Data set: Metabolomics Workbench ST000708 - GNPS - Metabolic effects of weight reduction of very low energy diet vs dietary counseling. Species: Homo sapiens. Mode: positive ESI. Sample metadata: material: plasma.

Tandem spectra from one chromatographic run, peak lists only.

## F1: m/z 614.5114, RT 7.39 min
	100.113   247
	252.982   120
	266.997   186
	281.007   341
	309.044   358
	496.152   112
	549.336   177
	551.323   119
	555.173   193
	563.347   295
	563.371   120
	579.379   334
	579.558   91
	614.521   999

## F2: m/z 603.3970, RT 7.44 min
	59.067   43
	88.113   999
	89.115   350

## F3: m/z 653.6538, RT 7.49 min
	88.114   308
	264.266   27
	264.283   17
	548.532   89
	548.554   13
	566.574   69
	653.653   999

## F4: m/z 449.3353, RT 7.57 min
	59.063   560
	222.020   6
	350.342   6
	419.313   37
	449.338   999

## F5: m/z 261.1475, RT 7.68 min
	54.987   20
	98.977   999
	99.977   355
	99.999   26
	140.002   171
	141.004   469
	158.995   216
	159.004   33
	159.038   432
	160.004   200
	160.038   233
	201.059   149
	201.116   187
	220.104   156

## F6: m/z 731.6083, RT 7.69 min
	149.130   43
	294.319   63
	295.318   41
	308.308   50
	339.287   999
	340.290   923
	341.301   57
	392.292   539
	393.297   501
	462.294   41
	463.302   77
	590.558   441
	713.554   61
	713.583   65

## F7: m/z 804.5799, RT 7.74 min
	385.276   26
	413.267   196
	414.267   200
	420.324   14
	619.566   20
	641.582   16
	663.566   53
	705.472   9
	744.447   13
	748.534   26
	761.536   47
	761.565   17
	787.548   16
	804.581   999

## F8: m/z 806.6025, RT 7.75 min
	203.179   6
	361.273   102
	387.287   9
	389.305   54
	390.268   8
	392.289   22
	415.316   50
	418.308   30
	446.338   90
	665.587   155
	750.538   25
	750.604   5
	788.607   23
	806.599   999

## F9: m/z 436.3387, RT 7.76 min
	88.109   27
	88.115   80
	113.135   120
	149.024   999
	279.155   95
	390.030   223
	391.275   799
	391.288   336
	419.306   376

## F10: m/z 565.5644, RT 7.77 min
	249.190   78
	282.281   345
	299.309   102
	309.314   173
	310.308   361
	327.327   71
	464.406   117
	520.475   550
	530.455   113
	548.368   92
	548.415   138
	548.467   604
	548.488   89
	565.572   999

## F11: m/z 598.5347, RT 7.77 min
	71.084   46
	297.249   35
	299.257   228
	313.258   24
	313.287   36
	325.270   99
	327.273   25
	327.291   25
	339.289   223
	563.502   999
	581.512   82
	598.540   207

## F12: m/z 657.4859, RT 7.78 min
	281.013   7
	282.017   7
	297.011   22
	309.047   64
	580.341   51
	591.372   21
	592.379   197
	616.175   21
	622.406   42
	657.489   999

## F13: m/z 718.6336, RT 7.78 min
	83.085   23
	100.112   193
	185.084   30
	319.215   27
	392.286   49
	406.311   40
	577.513   48
	601.629   37
	603.530   592
	603.571   128
	616.158   49
	617.200   37
	701.531   53
	718.627   999

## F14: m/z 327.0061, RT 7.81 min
	77.038   27
	80.974   72
	98.985   999
	152.061   106
	153.070   87
	174.991   630
	203.088   28
	215.025   198
	228.087   53
	228.097   30
	229.097   47
	233.032   84
	250.997   518
	251.036   121

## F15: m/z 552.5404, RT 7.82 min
	264.268   999
	282.277   184
	496.272   31
	534.523   556
	535.493   20
	552.533   945

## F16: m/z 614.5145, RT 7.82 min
	100.113   302
	133.085   57
	281.002   25
	281.017   107
	496.187   33
	548.466   69
	555.134   87
	555.169   284
	563.339   312
	563.420   58
	579.366   35
	579.407   177
	597.370   36
	614.514   999

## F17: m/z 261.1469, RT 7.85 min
	98.975   999
	99.980   250
	140.000   319
	141.005   246
	141.037   354
	142.088   135
	158.998   246
	159.032   305
	159.991   180
	200.022   181
	201.026   242
	201.059   242
	219.087   168
	243.122   133

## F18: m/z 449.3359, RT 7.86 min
	59.063   467
	350.368   25
	449.339   999

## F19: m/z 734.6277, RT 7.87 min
	88.113   125
	159.074   10
	237.121   35
	576.495   146
	593.556   18
	609.270   56
	616.156   85
	616.169   19
	616.187   103
	638.172   57
	699.390   120
	734.630   999

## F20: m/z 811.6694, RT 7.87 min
	184.077   11
	264.268   50
	265.270   22
	613.601   38
	613.641   11
	628.599   37
	630.614   28
	631.620   85
	631.663   7
	649.623   9
	752.595   140
	793.672   268
	809.095   11
	811.659   999

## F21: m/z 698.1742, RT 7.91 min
	498.148   16
	521.141   106
	535.158   10
	550.183   13
	579.149   16
	594.173   156
	638.156   999
	656.167   68
	698.179   462

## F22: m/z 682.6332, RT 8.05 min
	88.113   309
	496.281   101
	497.266   152
	497.283   72
	552.337   76
	553.331   76
	600.494   103
	609.389   252
	623.175   129
	646.601   284
	664.485   167
	665.453   840
	665.493   230
	682.627   999

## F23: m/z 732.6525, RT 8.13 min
	88.113   999
	184.078   614
	310.174   163
	312.197   109
	313.269   346
	313.277   655
	313.284   109
	341.300   892
	369.345   494
	392.297   122
	420.329   569
	591.558   400
	629.527   232

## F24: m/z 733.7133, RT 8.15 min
	88.113   184
	264.272   16
	342.318   14
	616.147   60
	616.179   395
	617.179   19
	628.594   124
	638.163   67
	646.598   74
	646.627   74
	674.205   39
	674.235   123
	716.452   20
	733.717   999

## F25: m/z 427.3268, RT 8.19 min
	67.058   21
	88.114   12
	162.948   105
	184.065   9
	185.115   35
	222.022   72
	262.982   31
	264.270   52
	406.338   39
	418.324   381
	427.328   999

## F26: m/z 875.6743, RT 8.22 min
	654.613   39
	689.677   17
	690.617   19
	690.649   143
	690.680   29
	778.609   167
	815.611   40
	816.139   25
	816.575   46
	816.620   75
	837.654   21
	837.682   125
	845.677   51
	875.671   999

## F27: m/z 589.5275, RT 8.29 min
	59.063   221
	314.251   16
	589.522   999

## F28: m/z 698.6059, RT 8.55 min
	161.131   37
	215.180   32
	277.219   22
	295.226   91
	368.195   19
	369.351   999
	521.130   21
	583.556   20
	594.182   39
	595.195   21
	638.159   179
	639.148   22
	639.166   22
	663.578   141

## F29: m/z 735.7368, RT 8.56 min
	88.113   218
	184.074   7
	262.254   15
	264.263   14
	612.610   12
	618.195   9
	630.620   192
	640.171   8
	648.623   50
	648.647   17
	653.569   8
	676.153   11
	733.405   7
	735.732   999

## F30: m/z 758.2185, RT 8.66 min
	147.064   18
	184.073   10
	207.031   14
	221.083   27
	266.999   7
	281.050   161
	295.103   8
	326.966   12
	341.017   65
	355.070   47
	415.036   49
	429.090   79
	503.108   105
	758.220   999
